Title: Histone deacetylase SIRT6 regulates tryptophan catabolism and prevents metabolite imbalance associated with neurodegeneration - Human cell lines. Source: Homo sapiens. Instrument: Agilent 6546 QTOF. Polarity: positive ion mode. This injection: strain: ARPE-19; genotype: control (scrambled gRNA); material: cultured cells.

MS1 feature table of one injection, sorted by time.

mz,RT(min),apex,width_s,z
305.085,2.77,1.6e4,9,-
226.068,2.77,1.6e4,6,-
169.047,2.79,3.1e4,5,-
195.112,2.79,2.0e4,8,-
154.880,2.79,1.7e4,44,-
240.084,2.81,6.6e4,5,-
132.076,2.81,1.9e4,51,-
120.065,2.81,1.9e4,254,-
253.118,2.83,1.3e5,8,1
239.106,2.83,1.2e5,253,1
332.121,2.83,7.5e4,6,1
241.079,2.83,4.9e4,5,-
372.083,2.83,4.0e4,6,-
275.100,2.83,3.9e4,8,-
354.103,2.83,2.6e4,6,-
157.047,2.83,2.5e4,6,-
232.107,2.85,7.4e4,8,-
294.144,2.85,4.1e4,6,-
210.196,2.85,3.5e4,6,1
653.888,2.85,2.8e4,41,-
239.136,2.85,2.4e4,8,-
297.082,2.85,1.7e4,8,-
711.846,2.85,1.6e4,39,-
247.111,2.88,3.0e4,8,-
172.042,2.88,3.0e4,10,-
175.086,2.88,2.7e4,8,-
181.070,2.88,2.2e4,234,-
149.019,2.88,1.9e4,9,-
125.986,2.88,1.8e4,44,-
408.106,2.88,1.7e4,6,-
378.132,2.90,2.9e4,5,-
171.063,2.90,1.9e4,14,-
625.004,2.90,1.6e4,74,-
469.105,2.92,1.2e5,8,1
220.063,2.92,6.0e4,6,-
491.087,2.92,5.2e4,8,1
513.068,2.92,2.3e4,10,-
229.154,2.92,2.2e4,9,-
233.149,2.92,1.8e4,6,-
250.093,2.94,1.1e5,6,1
160.075,2.94,8.9e4,10,1
380.148,2.94,3.4e4,6,-
429.245,2.96,3.4e4,8,1
199.057,2.96,2.0e4,6,-
267.133,2.98,5.2e4,8,1
269.110,2.98,4.0e4,8,-
235.111,2.98,3.4e4,6,-
211.107,2.98,2.6e4,5,-
126.022,2.98,2.3e4,60,-
291.092,2.98,1.9e4,6,-
203.139,2.98,1.8e4,9,-
100.112,3.00,8.6e4,6,-
159.091,3.00,4.4e4,6,-
174.112,3.00,1.6e4,6,-
262.966,3.02,6.8e4,13,1
143.068,3.02,5.9e4,6,-
595.929,3.02,5.7e4,51,1
362.101,3.02,3.0e4,5,-
223.018,3.02,2.2e4,15,-
322.922,3.02,2.2e4,13,-
380.881,3.02,1.6e4,14,-
262.164,3.04,8.0e4,8,1
606.919,3.04,6.1e4,38,-
276.144,3.04,5.8e4,6,-
183.026,3.04,5.3e4,13,1
164.037,3.04,5.2e4,5,-
320.925,3.04,3.8e4,13,-
186.019,3.04,3.4e4,5,-
158.964,3.04,3.1e4,43,-
220.982,3.04,2.0e4,13,-
146.154,3.04,1.9e4,6,-
208.001,3.04,1.8e4,5,-
101.059,3.04,1.7e4,6,-
378.883,3.04,1.7e4,14,-
402.093,3.06,1.3e5,6,1
573.948,3.06,8.4e4,53,-
380.111,3.06,4.9e4,6,-
424.075,3.06,3.9e4,6,-
297.107,3.06,3.0e4,9,-
446.057,3.06,1.8e4,6,-
640.853,3.08,1.8e4,43,-
265.079,3.11,1.3e5,6,1
216.030,3.11,1.1e5,6,-
194.048,3.11,1.0e5,6,-
138.091,3.11,8.1e4,6,-
238.012,3.11,6.3e4,5,-
333.105,3.11,6.2e4,8,1
127.050,3.11,5.0e4,5,-
323.037,3.11,3.9e4,5,-
243.097,3.11,2.5e4,5,-
355.087,3.11,2.2e4,5,-
293.112,3.11,2.0e4,8,-
281.113,3.13,7.8e4,9,1
322.187,3.13,2.6e4,8,-
303.094,3.13,1.8e4,8,-
257.041,3.15,2.0e4,9,-
140.143,3.15,1.9e4,8,-
328.138,3.17,4.3e4,8,-
178.107,3.17,3.8e4,8,-
749.953,3.17,3.3e4,11,1
